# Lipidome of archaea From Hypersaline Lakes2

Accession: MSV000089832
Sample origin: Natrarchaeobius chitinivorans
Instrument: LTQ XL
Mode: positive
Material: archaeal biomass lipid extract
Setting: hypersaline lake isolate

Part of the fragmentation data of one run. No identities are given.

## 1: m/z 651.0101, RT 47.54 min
m/z        Height %
177.178    20
221.186    24
265.185    20
273.759    29
309.318    18
333.926    20
341.398    22
355.775    28
377.841    33
524.985    100
606.939    23
607.710    18
629.139    16
635.518    19

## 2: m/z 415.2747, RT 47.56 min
m/z        Height %
89.102     26
133.121    100
177.221    62
178.230    5
221.134    35
239.224    5
265.216    20
283.285    7
309.268    32
327.177    37
328.315    7
353.191    8
371.320    30
397.303    21

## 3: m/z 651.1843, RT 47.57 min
m/z        Height %
229.787    33
265.061    19
333.855    23
341.419    24
355.829    39
377.863    28
385.348    23
399.771    28
516.441    30
524.844    100
525.643    36
606.936    24
629.190    27
635.513    23

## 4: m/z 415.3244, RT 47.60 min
m/z        Height %
89.058     27
133.088    100
175.174    5
178.189    7
221.151    42
265.218    20
309.285    27
327.253    42
328.375    5
353.384    7
371.296    38
372.280    6
397.316    21
398.297    5

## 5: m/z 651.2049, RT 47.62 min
m/z        Height %
221.279    30
229.755    25
251.722    32
333.799    24
341.271    15
355.984    28
377.763    19
385.311    16
399.869    21
525.062    100
525.992    12
607.149    24
628.945    15
635.597    18

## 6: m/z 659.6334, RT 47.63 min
m/z        Height %
251.805    7
295.735    5
341.163    6
356.022    10
377.839    6
385.385    5
399.952    11
421.840    6
525.164    37
607.142    8
642.689    6
650.198    16
651.195    100
652.154    9

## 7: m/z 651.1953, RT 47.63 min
m/z        Height %
177.185    13
207.931    10
265.292    12
273.703    15
333.881    12
341.285    14
355.857    23
377.918    12
399.977    14
516.357    11
524.961    100
606.936    9
629.000    15
635.605    10

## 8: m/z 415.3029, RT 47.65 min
m/z        Height %
133.091    100
175.136    5
177.137    67
221.170    35
239.288    6
265.203    21
283.257    6
309.229    26
327.323    39
328.284    6
353.295    6
371.333    32
372.369    5
397.242    19

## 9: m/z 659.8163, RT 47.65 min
m/z        Height %
177.139    5
221.126    5
273.725    7
277.298    7
355.958    7
399.970    7
406.475    5
525.106    35
526.049    5
607.225    7
642.788    5
650.129    17
651.210    100
652.230    8

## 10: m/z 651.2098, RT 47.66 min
m/z        Height %
221.261    19
251.733    18
265.308    15
273.743    22
295.910    13
341.313    14
356.048    19
377.703    29
385.446    15
516.654    25
524.876    100
525.540    32
629.202    19
635.647    15

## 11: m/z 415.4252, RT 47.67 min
m/z        Height %
133.154    100
177.161    69
221.172    34
265.177    25
283.212    7
309.191    31
327.246    45
328.259    6
353.244    10
371.327    38
372.365    7
384.270    6
397.256    32
398.290    9

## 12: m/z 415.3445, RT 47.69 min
m/z        Height %
89.093     25
133.094    100
134.060    6
177.162    72
221.159    37
265.153    19
283.273    7
309.279    28
327.267    49
328.306    6
353.237    6
371.262    35
372.299    7
397.172    16

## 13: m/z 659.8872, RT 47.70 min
m/z        Height %
221.253    8
251.869    8
277.196    9
355.804    8
377.740    9
385.396    7
524.861    29
525.603    26
607.195    12
629.004    9
642.615    9
650.078    36
651.002    100
651.745    56

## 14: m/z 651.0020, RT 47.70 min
m/z        Height %
221.053    11
251.726    14
265.133    8
273.734    13
334.057    9
341.406    7
355.874    14
377.819    12
385.346    11
516.339    7
525.082    100
606.686    13
629.244    16
635.435    12

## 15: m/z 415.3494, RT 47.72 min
m/z        Height %
133.078    100
134.164    6
177.113    68
221.150    37
265.163    26
283.227    8
309.210    31
327.295    45
353.275    11
371.303    33
372.337    6
397.278    31
398.278    8
413.363    8

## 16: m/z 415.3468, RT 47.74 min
m/z        Height %
89.122     30
133.086    100
134.107    7
177.172    68
221.152    42
265.136    22
283.265    8
309.285    26
327.358    41
328.394    7
353.339    6
371.257    34
372.338    6
397.225    19

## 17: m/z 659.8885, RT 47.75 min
m/z        Height %
273.864    7
277.219    9
356.175    6
377.795    6
399.986    7
406.356    14
422.004    6
525.116    33
526.035    6
607.173    6
628.880    5
650.183    48
651.223    100
652.277    10

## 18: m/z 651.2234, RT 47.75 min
m/z        Height %
177.174    9
221.146    12
229.742    12
265.291    12
273.868    15
309.130    13
353.207    10
356.060    14
377.751    14
399.781    9
516.621    12
525.003    100
606.308    13
607.141    12

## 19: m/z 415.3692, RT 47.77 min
m/z        Height %
89.100     29
133.104    100
177.100    58
178.152    5
221.139    34
265.277    24
283.178    6
309.273    28
327.308    40
353.166    9
371.359    35
397.297    30
398.321    8
413.322    6

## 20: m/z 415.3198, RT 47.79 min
m/z        Height %
89.069     27
133.103    100
134.077    6
177.177    69
221.124    38
222.244    5
265.137    22
309.235    31
327.233    40
328.254    6
353.262    6
371.323    36
372.335    6
397.190    21

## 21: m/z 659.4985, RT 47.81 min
m/z        Height %
221.126    7
229.758    7
251.867    11
273.873    12
295.873    9
377.856    7
516.580    7
525.121    51
526.072    8
606.390    7
607.358    10
649.981    76
650.882    100
651.788    26

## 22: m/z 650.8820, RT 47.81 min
m/z        Height %
177.201    17
207.807    15
221.166    17
251.751    9
273.937    19
341.373    9
355.893    17
376.686    11
377.783    11
516.665    18
525.016    100
606.150    13
628.108    18
635.480    8

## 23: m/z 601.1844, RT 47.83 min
m/z        Height %
177.202    16
221.134    28
273.866    19
285.170    14
305.727    23
327.912    26
329.205    13
349.663    27
371.798    28
494.442    30
502.930    100
503.663    39
557.250    27
579.137    20

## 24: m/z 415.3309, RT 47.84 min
m/z        Height %
133.132    100
134.156    6
175.086    6
177.142    73
221.099    32
239.166    5
265.174    20
283.262    9
309.273    25
327.188    47
328.259    7
353.197    8
371.328    34
397.304    21

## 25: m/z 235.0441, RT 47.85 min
m/z        Height %
147.172    4
199.159    9
207.114    20
217.072    100
217.883    8

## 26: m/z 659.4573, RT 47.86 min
m/z        Height %
177.221    5
221.157    6
229.856    6
273.913    7
356.075    5
377.681    5
525.113    40
526.103    5
606.201    4
607.196    6
629.264    5
650.210    100
651.248    46

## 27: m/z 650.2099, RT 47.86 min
m/z        Height %
199.163    12
229.751    22
265.150    10
309.047    9
377.852    10
383.195    10
399.220    9
516.103    15
524.873    100
525.570    39
606.074    15
606.844    13
628.034    18
628.868    11

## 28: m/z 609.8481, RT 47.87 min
m/z        Height %
221.056    4
229.769    4
273.742    5
327.908    7
350.003    7
371.912    7
393.791    4
502.850    17
579.250    7
591.158    10
592.301    10
593.348    5
601.002    100
601.680    57

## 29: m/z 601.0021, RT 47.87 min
m/z        Height %
177.121    14
221.170    19
251.740    28
285.273    11
295.849    12
305.772    17
309.113    11
327.812    37
329.131    21
349.961    31
494.316    14
503.077    100
556.934    20
579.018    24

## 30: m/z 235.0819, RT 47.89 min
m/z        Height %
103.123    12
133.367    6
148.192    11
199.297    6
207.373    5
217.070    100

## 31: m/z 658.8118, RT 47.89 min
m/z        Height %
221.265    7
251.845    9
295.686    8
377.023    7
383.399    5
524.860    31
525.605    21
605.899    7
606.798    7
628.284    8
629.265    8
642.339    5
650.221    100
651.239    21

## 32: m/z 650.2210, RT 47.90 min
m/z        Height %
199.126    9
221.222    18
251.826    22
273.800    20
295.801    15
354.764    10
376.688    14
383.333    11
398.898    18
516.402    19
525.062    100
584.026    13
606.059    24
628.173    26

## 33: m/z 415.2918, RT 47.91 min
m/z        Height %
133.095    100
134.165    6
177.119    71
178.158    7
221.240    36
239.217    6
265.090    20
283.248    8
309.253    27
327.282    44
353.388    8
371.195    36
372.317    7
397.212    21

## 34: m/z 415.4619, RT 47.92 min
m/z        Height %
133.076    100
177.114    61
221.168    35
265.157    22
283.154    8
309.248    23
327.305    40
353.356    8
356.267    6
371.264    32
384.247    7
397.200    43
398.283    11
413.445    10

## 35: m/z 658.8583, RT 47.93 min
m/z        Height %
177.136    6
221.168    6
273.785    9
339.413    6
354.961    4
377.669    5
383.342    5
398.908    6
525.089    42
526.149    5
606.162    10
641.623    7
650.170    100
651.240    18

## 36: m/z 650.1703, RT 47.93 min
m/z        Height %
221.190    19
229.835    19
251.765    15
265.280    15
295.974    16
354.983    31
376.848    24
377.872    19
398.977    19
516.512    27
524.933    100
525.643    32
605.890    35
627.951    20

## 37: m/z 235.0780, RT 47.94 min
m/z        Height %
133.172    8
199.220    7
207.123    20
207.955    6
217.194    100

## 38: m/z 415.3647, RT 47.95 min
m/z        Height %
89.074     29
133.076    100
134.113    8
177.171    68
221.142    37
265.248    24
283.328    9
309.278    28
327.313    51
328.365    7
353.361    7
371.286    32
372.276    7
397.207    27

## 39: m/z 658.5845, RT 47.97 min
m/z        Height %
221.266    10
229.738    7
251.863    9
295.824    7
354.974    6
376.847    6
383.364    6
398.824    7
525.054    50
525.960    7
606.232    10
628.864    7
650.152    100
651.154    15

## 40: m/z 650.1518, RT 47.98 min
m/z        Height %
177.208    9
221.275    9
243.210    9
251.873    17
265.033    8
273.718    10
354.741    13
376.867    11
383.356    8
399.038    12
516.386    13
525.022    100
605.983    9
628.091    11

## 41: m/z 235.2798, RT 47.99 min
m/z        Height %
103.200    5
134.011    4
147.287    16
217.169    100

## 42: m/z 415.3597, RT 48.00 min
m/z        Height %
133.035    100
134.083    5
177.142    67
221.149    33
239.215    7
265.204    25
283.196    8
309.277    30
327.276    42
328.296    6
353.244    7
371.290    29
372.374    6
397.218    22

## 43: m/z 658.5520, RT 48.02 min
m/z        Height %
177.220    6
273.824    9
295.718    7
355.003    9
376.738    6
383.415    7
398.890    7
420.860    6
525.072    49
526.011    7
605.937    6
628.829    9
650.166    100
651.127    12

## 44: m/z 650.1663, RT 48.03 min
m/z        Height %
221.266    15
229.757    11
265.233    7
273.899    10
295.676    7
340.408    6
354.771    8
376.969    22
398.921    12
481.037    6
516.309    8
524.997    100
606.171    19
628.098    9

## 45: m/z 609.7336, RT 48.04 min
m/z        Height %
273.802    5
327.935    5
329.165    6
349.742    5
372.035    5
503.083    28
504.041    5
573.083    5
591.443    15
592.520    9
599.368    4
600.998    100
601.690    55
607.520    4

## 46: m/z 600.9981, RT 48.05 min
m/z        Height %
133.146    13
207.874    16
221.247    17
229.871    30
251.790    24
273.886    24
305.957    17
349.892    23
353.329    12
371.796    16
494.506    17
503.065    100
556.987    25
578.784    14

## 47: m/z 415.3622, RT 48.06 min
m/z        Height %
133.140    100
177.180    64
221.065    31
222.208    5
239.210    5
265.215    25
283.266    8
309.282    23
310.294    5
327.280    42
353.225    8
371.370    34
372.319    5
397.268    33

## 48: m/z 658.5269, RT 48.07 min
m/z        Height %
177.163    11
221.244    13
229.762    11
251.781    11
377.015    9
383.162    9
398.932    9
420.903    9
524.911    48
525.581    35
606.203    16
628.219    17
649.967    100
650.681    58

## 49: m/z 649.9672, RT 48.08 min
m/z        Height %
177.210    11
221.199    18
229.752    13
251.901    22
265.232    11
273.766    16
295.708    10
354.865    10
376.917    10
516.184    12
524.893    100
525.525    16
628.332    14
635.330    12

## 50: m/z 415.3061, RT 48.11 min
m/z        Height %
177.088    100
178.196    7
221.266    66
239.291    10
265.220    37
266.324    7
283.204    7
309.190    40
310.263    8
327.289    64
328.213    7
371.316    55
372.376    7
397.159    84

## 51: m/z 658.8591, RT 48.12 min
m/z        Height %
177.209    6
221.271    7
229.863    7
273.796    11
295.690    8
354.908    7
421.040    6
525.120    57
605.981    8
606.642    9
628.396    10
641.756    7
649.945    100
650.661    65

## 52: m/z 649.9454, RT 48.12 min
m/z        Height %
199.195    11
229.741    14
243.278    8
251.813    20
339.406    10
353.329    9
354.904    14
376.790    14
398.908    8
516.444    25
525.085    100
606.021    20
606.697    12
628.158    19

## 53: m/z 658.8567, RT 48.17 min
m/z        Height %
221.235    9
229.903    8
251.880    8
273.803    8
295.785    8
377.036    8
383.396    7
420.684    6
524.923    36
525.583    23
606.184    11
628.331    10
650.013    100
650.700    53

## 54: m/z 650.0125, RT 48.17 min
m/z        Height %
221.133    24
229.810    19
265.086    9
273.884    11
309.288    11
339.370    13
354.805    8
376.930    21
383.278    12
398.913    10
516.319    17
525.022    100
605.906    14
628.096    13

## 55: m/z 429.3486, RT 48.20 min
m/z        Height %
235.144    100
336.413    10
366.448    5
382.312    19
384.276    52
385.322    13
411.264    11
412.190    15

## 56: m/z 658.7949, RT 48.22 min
m/z        Height %
273.962    6
355.085    6
376.737    4
383.395    4
399.021    6
420.827    5
525.110    34
526.080    5
606.238    6
628.280    8
650.211    100
651.180    10

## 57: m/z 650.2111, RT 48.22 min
m/z        Height %
199.203    8
243.173    9
251.831    22
265.258    11
273.699    15
354.833    9
377.032    21
383.247    9
398.808    8
516.269    15
525.013    100
596.970    9
605.964    9
628.120    25

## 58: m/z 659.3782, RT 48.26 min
m/z        Height %
273.794    4
398.973    6
525.133    25
628.313    5
650.195    100
651.160    15

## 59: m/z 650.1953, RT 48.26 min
m/z        Height %
177.191    11
221.246    16
229.756    12
251.716    16
273.800    13
309.381    9
339.394    8
355.003    10
376.664    17
398.828    15
516.585    14
524.987    100
606.083    8
635.556    7

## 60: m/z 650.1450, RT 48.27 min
m/z        Height %
221.125    17
251.735    21
265.088    15
273.808    15
339.244    6
354.777    21
376.809    16
397.665    8
398.949    13
472.220    8
516.480    20
525.105    100
606.013    17
628.023    18

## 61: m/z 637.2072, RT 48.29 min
m/z        Height %
221.280    17
265.318    11
273.724    12
295.738    31
342.081    28
357.422    10
363.838    25
385.946    11
408.115    16
503.161    12
516.464    23
524.991    100
593.304    23
614.941    10

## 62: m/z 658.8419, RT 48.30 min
m/z        Height %
177.172    8
221.267    7
229.825    8
251.938    10
295.805    9
354.869    8
377.019    9
420.955    7
524.913    37
525.752    20
606.254    11
628.289    9
649.965    100
650.748    64

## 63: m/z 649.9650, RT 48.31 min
m/z        Height %
221.198    22
229.768    17
243.195    8
252.280    8
265.122    10
273.713    14
295.821    10
339.359    12
354.918    25
383.232    10
398.760    7
525.051    100
606.145    13
628.100    25

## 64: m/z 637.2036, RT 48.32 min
m/z        Height %
177.196    16
229.810    27
273.812    20
313.291    15
319.857    16
341.789    22
357.430    12
363.943    23
407.956    17
480.711    11
502.894    10
525.031    100
593.035    28
614.885    24

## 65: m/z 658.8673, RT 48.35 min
m/z        Height %
221.244    8
229.948    6
295.835    7
383.412    7
398.751    6
420.989    7
516.614    7
525.140    47
526.001    7
606.006    7
606.627    7
628.208    8
650.039    100
650.732    54

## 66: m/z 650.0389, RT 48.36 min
m/z        Height %
207.887    7
221.192    17
229.854    14
273.735    15
317.694    7
339.414    10
376.764    13
383.467    13
397.398    8
398.684    8
516.674    10
524.990    100
606.175    16
628.023    12

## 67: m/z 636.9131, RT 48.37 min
m/z        Height %
177.198    13
199.235    10
221.245    19
273.743    11
313.247    10
319.750    11
341.973    25
357.310    12
363.959    17
385.816    13
516.428    9
525.041    100
593.208    18
615.063    24

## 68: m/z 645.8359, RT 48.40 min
m/z        Height %
177.183    6
221.240    8
251.778    9
341.974    10
363.960    10
385.927    10
407.660    6
525.137    40
593.213    14
615.229    10
627.154    8
628.208    8
636.996    100
637.695    49

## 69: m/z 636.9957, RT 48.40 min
m/z        Height %
177.214    14
221.159    16
273.839    28
309.182    9
313.328    17
341.830    12
357.311    10
363.816    18
385.916    12
516.097    11
517.945    8
525.018    100
593.120    24
614.937    17

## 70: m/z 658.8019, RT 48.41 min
m/z        Height %
177.178    6
229.881    6
273.879    6
376.797    6
383.391    5
398.709    4
525.107    41
526.097    8
606.293    8
627.924    5
641.715    5
649.041    4
650.210    100
651.190    11

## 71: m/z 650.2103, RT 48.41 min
m/z        Height %
221.251    22
251.717    13
265.144    9
273.824    25
295.779    11
353.139    11
354.793    10
376.810    11
420.685    13
525.040    100
605.886    15
606.541    10
608.807    8
627.944    7

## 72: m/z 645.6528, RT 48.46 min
m/z        Height %
221.105    6
251.766    6
313.365    5
342.019    9
357.271    5
363.771    6
385.992    9
525.107    35
526.081    7
593.240    10
615.186    7
628.781    5
637.185    100
638.193    9

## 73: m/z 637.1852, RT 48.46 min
m/z        Height %
229.826    26
251.971    26
295.782    25
319.735    22
341.925    51
357.252    29
363.791    41
385.850    23
427.842    23
516.405    25
524.766    100
525.565    42
593.142    51
615.128    35

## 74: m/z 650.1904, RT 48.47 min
m/z        Height %
133.160    8
177.224    14
199.243    9
221.197    15
251.808    17
265.097    10
273.735    13
354.804    17
377.105    15
383.284    9
525.028    100
526.007    8
606.162    24
628.149    20

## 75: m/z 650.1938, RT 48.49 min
m/z        Height %
221.263    20
251.802    18
265.231    13
273.828    18
339.206    10
355.075    11
383.233    14
442.828    8
516.445    10
525.057    100
584.094    9
603.137    10
606.592    12
628.107    19

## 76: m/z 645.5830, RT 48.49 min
m/z        Height %
221.231    7
273.797    7
317.895    6
342.051    10
363.975    11
385.794    6
407.729    5
524.852    21
525.535    20
593.672    6
615.259    8
628.419    6
637.205    100
638.242    6

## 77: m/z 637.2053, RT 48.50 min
m/z        Height %
177.196    12
221.265    15
229.808    23
273.788    17
319.878    18
341.880    30
357.377    16
363.888    19
385.784    17
480.421    10
516.558    11
525.059    100
593.292    29
614.888    14

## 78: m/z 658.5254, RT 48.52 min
m/z        Height %
221.281    9
229.841    13
377.061    10
421.011    9
516.474    9
524.911    50
525.613    36
606.246    15
628.267    13
641.425    9
647.603    14
649.018    10
649.988    100
650.778    49

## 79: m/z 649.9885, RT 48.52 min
m/z        Height %
177.230    13
221.237    25
229.940    24
251.837    14
265.334    19
273.703    15
339.363    15
354.944    19
398.923    15
516.365    16
524.819    100
525.482    34
606.016    21
628.245    14

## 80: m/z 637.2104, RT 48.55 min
m/z        Height %
133.107    10
177.167    15
221.152    11
229.756    11
251.908    13
313.286    13
319.884    15
341.821    21
357.315    13
364.041    21
385.949    9
525.013    100
593.034    11
615.159    16

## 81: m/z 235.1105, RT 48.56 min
m/z        Height %
199.091    10
217.082    100

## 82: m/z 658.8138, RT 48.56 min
m/z        Height %
221.221    6
229.847    5
273.792    7
383.393    5
398.795    7
421.136    5
525.115    36
526.058    7
606.774    8
628.151    8
641.161    6
647.972    7
650.145    100
651.117    10

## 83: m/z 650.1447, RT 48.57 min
m/z        Height %
177.158    8
199.238    8
221.144    13
229.941    10
251.720    15
265.315    10
273.834    13
376.959    11
516.461    14
525.109    100
526.137    6
605.940    14
627.920    21
628.748    7

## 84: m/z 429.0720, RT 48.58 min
m/z        Height %
235.132    100
269.194    5
336.415    8
338.395    7
366.368    6
382.381    19
383.471    7
384.300    46
385.293    10
411.458    16
412.364    12

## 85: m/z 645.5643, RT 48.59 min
m/z        Height %
177.167    6
221.204    6
273.804    7
342.044    11
357.370    7
363.741    7
385.957    9
525.102    38
526.158    5
593.281    9
615.112    7
628.394    6
637.189    100
638.126    6

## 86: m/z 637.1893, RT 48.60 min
m/z        Height %
221.279    28
229.797    28
251.768    15
295.834    17
319.704    12
341.963    25
357.353    19
385.789    13
407.940    21
480.943    15
516.510    13
525.118    100
593.095    26
614.980    12

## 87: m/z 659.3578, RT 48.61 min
m/z        Height %
221.172    5
273.860    7
295.733    6
376.983    6
525.101    31
526.126    6
605.994    5
606.780    6
628.272    8
641.320    8
648.816    5
650.096    100
650.740    50
651.778    7

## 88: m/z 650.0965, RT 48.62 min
m/z        Height %
207.762    17
221.093    22
229.843    18
251.720    17
265.268    11
273.717    33
317.759    11
339.192    13
355.071    10
516.367    15
525.062    100
526.035    14
605.958    28
628.200    13

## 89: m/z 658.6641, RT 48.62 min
m/z        Height %
177.202    7
221.186    8
251.777    10
376.999    8
383.352    7
524.892    35
525.690    18
605.839    6
606.666    7
628.241    9
647.508    10
648.323    7
650.011    100
650.801    43

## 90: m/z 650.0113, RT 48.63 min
m/z        Height %
177.204    15
221.235    27
229.832    16
251.791    19
309.248    7
516.571    12
525.101    100
535.578    7
536.605    8
596.818    7
603.581    7
606.046    16
628.320    12
639.064    7

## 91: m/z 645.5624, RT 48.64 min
m/z        Height %
221.211    6
273.774    8
313.268    6
341.791    8
357.317    6
363.995    12
385.955    9
524.935    23
525.618    17
593.201    8
615.314    8
627.295    6
637.210    100
638.183    5
